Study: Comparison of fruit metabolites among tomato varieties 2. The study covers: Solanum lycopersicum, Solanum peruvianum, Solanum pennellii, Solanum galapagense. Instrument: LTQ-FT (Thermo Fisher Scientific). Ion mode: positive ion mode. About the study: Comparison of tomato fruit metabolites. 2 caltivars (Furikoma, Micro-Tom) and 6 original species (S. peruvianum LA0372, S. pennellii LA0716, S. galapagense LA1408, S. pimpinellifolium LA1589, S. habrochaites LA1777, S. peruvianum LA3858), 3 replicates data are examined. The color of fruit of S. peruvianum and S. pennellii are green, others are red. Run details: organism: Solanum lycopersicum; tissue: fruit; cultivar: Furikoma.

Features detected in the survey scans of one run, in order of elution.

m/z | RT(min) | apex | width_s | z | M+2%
649.386 | 38.01 | 1.2e4 | 7 | - | -
868.376 | 38.01 | 1.1e4 | 7 | - | -
787.592 | 38.01 | 1.1e4 | 35 | - | -
1023.458 | 38.01 | 1.1e4 | 7 | - | -
415.207 | 38.04 | 2.7e4 | 12 | - | -
358.369 | 38.04 | 2.1e4 | 9 | - | -
794.239 | 38.04 | 1.6e4 | 12 | - | -
1495.803 | 38.04 | 1.2e4 | 35 | - | -
541.275 | 38.04 | 9.3e3 | 23 | - | -
593.515 | 38.04 | 9.2e3 | 17 | - | -
811.608 | 38.04 | 6.9e3 | 53 | - | -
249.206 | 38.07 | 2.8e4 | 16 | - | -
345.282 | 38.07 | 9.3e3 | 24 | - | -
382.030 | 38.10 | 1.5e4 | 37 | - | -
810.886 | 38.10 | 1.4e4 | 22 | - | -
469.348 | 38.10 | 9.1e3 | 22 | - | -
143.118 | 38.16 | 8.5e3 | 28 | - | -
611.276 | 38.16 | 7.0e3 | 35 | - | -
811.403 | 38.18 | 1.3e4 | 21 | - | -
612.210 | 38.18 | 5.3e3 | 28 | - | -
142.098 | 38.21 | 2.0e4 | 21 | - | -
309.998 | 38.21 | 1.6e4 | 14 | - | -
545.945 | 38.21 | 1.6e4 | 21 | - | -
198.185 | 38.24 | 1.1e4 | 37 | - | -
380.042 | 38.24 | 5.1e3 | 26 | - | -
742.542 | 38.30 | 1.5e4 | 133 | 1 | -
382.029 | 38.33 | 1.6e4 | 7 | - | -
308.001 | 38.33 | 1.5e4 | 7 | - | -
810.450 | 38.33 | 7.5e3 | 80 | 2 | -
759.593 | 38.33 | 4.3e3 | 14 | - | -
237.187 | 38.36 | 6.2e3 | 9 | - | -
378.020 | 38.36 | 4.7e3 | 18 | - | -
785.557 | 38.39 | 1.1e4 | 12 | - | -
308.001 | 38.42 | 1.7e4 | 31 | - | -
469.348 | 38.42 | 9.0e3 | 28 | - | -
376.050 | 38.45 | 5.1e3 | 23 | - | -
249.206 | 38.48 | 3.0e4 | 25 | - | -
309.998 | 38.48 | 1.8e4 | 23 | - | -
812.421 | 38.48 | 9.9e3 | 36 | - | -
224.186 | 38.48 | 7.8e3 | 9 | - | -
811.440 | 38.48 | 3.8e3 | 12 | - | -
1102.667 | 38.54 | 8.2e3 | 28 | - | -
609.240 | 38.54 | 7.0e3 | 70 | - | -
469.361 | 38.54 | 4.9e3 | 17 | - | -
778.508 | 38.54 | 4.8e3 | 16 | - | -
142.098 | 38.57 | 2.2e4 | 47 | - | -
780.548 | 38.57 | 9.2e3 | 43 | - | -
811.386 | 38.57 | 7.1e3 | 42 | - | -
266.233 | 38.59 | 3.1e4 | 12 | - | -
1118.689 | 38.59 | 8.9e3 | 33 | - | -
610.304 | 38.59 | 6.7e3 | 38 | - | -
382.030 | 38.62 | 1.6e4 | 28 | - | -
778.523 | 38.62 | 1.3e4 | 55 | - | -
772.551 | 38.62 | 1.1e4 | 21 | - | -
609.310 | 38.62 | 1.0e4 | 10 | - | -
1139.614 | 38.62 | 6.5e3 | 24 | - | -
381.036 | 38.65 | 2.0e4 | 14 | - | -
540.939 | 38.65 | 1.6e4 | 50 | - | -
1495.799 | 38.65 | 1.1e4 | 22 | - | -
810.937 | 38.65 | 1.1e4 | 78 | - | -
747.520 | 38.65 | 9.6e3 | 9 | - | -
1253.537 | 38.65 | 8.8e3 | 37 | - | -
380.042 | 38.65 | 7.6e3 | 33 | - | -
612.210 | 38.65 | 7.4e3 | 9 | - | -
143.118 | 38.68 | 9.6e3 | 19 | - | -
1101.736 | 38.71 | 6.7e3 | 15 | - | -
376.050 | 38.74 | 6.5e3 | 15 | - | -
376.022 | 38.77 | 6.6e3 | 52 | - | -
524.373 | 38.79 | 2.1e4 | 29 | - | -
520.333 | 38.79 | 1.5e4 | 10 | - | -
378.020 | 38.79 | 7.7e3 | 17 | - | -
235.175 | 38.79 | 4.6e3 | 29 | - | -
756.573 | 38.85 | 1.2e4 | 40 | - | -
778.505 | 38.85 | 5.7e3 | 14 | - | -
327.272 | 38.88 | 9.2e3 | 33 | - | -
540.623 | 38.88 | 7.9e3 | 15 | - | -
760.515 | 38.88 | 6.5e3 | 59 | - | -
469.363 | 38.88 | 5.1e3 | 14 | - | -
755.551 | 38.88 | 4.7e3 | 19 | - | -
266.233 | 38.91 | 3.5e4 | 9 | - | -
381.036 | 38.94 | 2.9e4 | 26 | - | -
382.030 | 38.94 | 1.3e4 | 10 | - | -
524.364 | 38.94 | 6.6e3 | 17 | - | -
380.042 | 38.97 | 8.2e3 | 21 | - | -
787.593 | 38.99 | 8.0e3 | 38 | - | -
610.214 | 39.02 | 6.6e3 | 55 | - | -
756.558 | 39.05 | 1.4e4 | 36 | - | -
541.611 | 39.05 | 7.2e3 | 21 | - | -
747.521 | 39.05 | 6.9e3 | 14 | - | -
785.621 | 39.05 | 4.8e3 | 10 | - | -
249.206 | 39.08 | 2.8e4 | 10 | - | -
143.118 | 39.08 | 8.4e3 | 24 | - | -
811.440 | 39.08 | 7.0e3 | 38 | - | -
540.956 | 39.14 | 8.2e3 | 153 | - | -
1254.543 | 39.14 | 8.0e3 | 10 | - | -
1132.740 | 39.14 | 7.8e3 | 23 | - | -
812.422 | 39.14 | 7.6e3 | 10 | - | -
345.283 | 39.17 | 9.5e3 | 54 | - | -
540.604 | 39.20 | 2.3e4 | 119 | - | -
541.617 | 39.20 | 1.1e4 | 41 | - | -
609.312 | 39.20 | 1.1e4 | 118 | - | -
311.995 | 39.20 | 9.2e3 | 21 | - | -
380.041 | 39.20 | 7.1e3 | 84 | - | -
249.206 | 39.23 | 2.8e4 | 29 | - | -
308.001 | 39.23 | 1.5e4 | 9 | - | -
1125.690 | 39.23 | 1.1e4 | 33 | - | -
1141.661 | 39.23 | 9.6e3 | 35 | - | -
779.526 | 39.23 | 7.7e3 | 38 | - | -
267.236 | 39.23 | 5.0e3 | 7 | - | -
382.030 | 39.31 | 1.9e4 | 35 | - | -
785.623 | 39.31 | 6.5e3 | 16 | - | -
610.304 | 39.31 | 6.2e3 | 14 | - | -
743.544 | 39.31 | 6.1e3 | 10 | - | -
782.572 | 39.34 | 2.9e4 | 344 | 1 | -
381.036 | 39.34 | 2.2e4 | 7 | - | -
833.522 | 39.34 | 8.3e3 | 10 | - | -
609.240 | 39.34 | 7.7e3 | 72 | - | -
142.098 | 39.37 | 1.9e4 | 34 | - | -
611.276 | 39.37 | 7.5e3 | 10 | - | -
377.033 | 39.37 | 5.2e3 | 17 | - | -
741.529 | 39.40 | 9.1e3 | 83 | - | -
811.607 | 39.40 | 6.7e3 | 19 | - | -
224.186 | 39.43 | 7.7e3 | 19 | - | -
266.233 | 39.46 | 3.6e4 | 22 | - | -
756.573 | 39.46 | 1.2e4 | 23 | - | -
143.118 | 39.46 | 8.8e3 | 15 | - | -
309.998 | 39.49 | 2.0e4 | 29 | - | -
239.212 | 39.49 | 1.7e4 | 64 | - | -
470.358 | 39.49 | 1.4e4 | 40 | - | -
1120.736 | 39.49 | 1.2e4 | 99 | - | -
810.885 | 39.49 | 1.1e4 | 46 | - | -
1101.662 | 39.49 | 1.1e4 | 170 | 1 | -
810.937 | 39.49 | 9.8e3 | 16 | - | -
1132.743 | 39.49 | 7.8e3 | 14 | - | -
381.036 | 39.51 | 2.0e4 | 12 | - | -
759.557 | 39.51 | 1.9e4 | 28 | - | -
327.272 | 39.51 | 1.0e4 | 64 | - | -
784.518 | 39.51 | 8.2e3 | 100 | - | -
610.304 | 39.60 | 6.0e3 | 24 | - | -
782.552 | 39.63 | 6.0e3 | 22 | - | -
520.333 | 39.66 | 1.4e4 | 12 | - | -
520.350 | 39.68 | 6.6e3 | 10 | - | -
740.526 | 39.74 | 2.3e4 | 244 | - | -
756.560 | 39.74 | 1.6e4 | 34 | - | -
545.946 | 39.74 | 1.1e4 | 33 | - | -
540.956 | 39.74 | 1.0e4 | 34 | - | -
784.637 | 39.74 | 8.9e3 | 19 | - | -
745.504 | 39.74 | 8.4e3 | 29 | - | -
610.214 | 39.74 | 8.3e3 | 45 | - | -
778.523 | 39.74 | 6.9e3 | 36 | - | -
786.575 | 39.77 | 8.6e3 | 19 | - | -
1253.543 | 39.77 | 8.5e3 | 24 | - | -
469.361 | 39.77 | 5.0e3 | 7 | - | -
381.036 | 39.80 | 2.0e4 | 17 | - | -
382.030 | 39.80 | 1.2e4 | 15 | - | -
817.517 | 39.80 | 1.0e4 | 63 | - | -
143.118 | 39.80 | 7.5e3 | 10 | - | -
788.614 | 39.83 | 8.3e3 | 15 | - | -
308.001 | 39.86 | 1.9e4 | 57 | - | -
469.348 | 39.86 | 1.0e4 | 111 | - | -
811.608 | 39.86 | 7.0e3 | 14 | - | -
235.175 | 39.86 | 6.4e3 | 43 | - | -
1124.646 | 39.86 | 5.7e3 | 22 | - | -
142.098 | 39.88 | 1.5e4 | 15 | - | -
756.576 | 39.88 | 1.3e4 | 67 | - | -
818.918 | 39.88 | 1.2e4 | 31 | - | -
454.288 | 39.94 | 1.4e4 | 9 | - | -
224.186 | 39.94 | 6.4e3 | 14 | - | -
249.206 | 40.00 | 2.7e4 | 34 | - | -
773.591 | 40.00 | 9.7e3 | 24 | - | -
380.043 | 40.00 | 7.8e3 | 53 | - | -
755.572 | 40.03 | 2.8e4 | 148 | - | -
309.998 | 40.03 | 1.8e4 | 17 | - | -
787.594 | 40.03 | 1.3e4 | 36 | - | -
1102.668 | 40.03 | 9.3e3 | 15 | - | -
541.273 | 40.03 | 7.3e3 | 14 | - | -
810.938 | 40.06 | 1.0e4 | 34 | - | -
266.233 | 40.08 | 3.1e4 | 29 | - | -
810.383 | 40.08 | 1.2e4 | 19 | - | -
695.467 | 40.08 | 8.4e3 | 63 | - | -
236.186 | 40.08 | 7.4e3 | 22 | - | -
545.946 | 40.11 | 1.1e4 | 17 | - | -
1132.746 | 40.11 | 9.0e3 | 55 | - | -
143.118 | 40.11 | 8.6e3 | 28 | - | -
1125.646 | 40.11 | 4.1e3 | 10 | - | -
309.998 | 40.17 | 1.7e4 | 9 | - | -
786.623 | 40.17 | 7.4e3 | 9 | - | -
1119.692 | 40.17 | 6.7e3 | 34 | - | -
541.283 | 40.20 | 3.3e4 | 119 | - | -
540.604 | 40.20 | 1.7e4 | 91 | - | -
934.650 | 40.20 | 1.4e4 | 161 | - | -
834.412 | 40.20 | 5.4e3 | 16 | - | -
760.517 | 40.23 | 5.9e3 | 41 | - | -
338.342 | 40.26 | 1.6e4 | 21 | - | -
379.035 | 40.26 | 1.3e4 | 55 | - | -
918.627 | 40.26 | 1.2e4 | 27 | - | -
785.623 | 40.26 | 1.1e4 | 62 | - | -
239.212 | 40.26 | 1.0e4 | 26 | - | -
327.272 | 40.26 | 8.8e3 | 15 | - | -
1124.646 | 40.26 | 7.7e3 | 12 | - | -
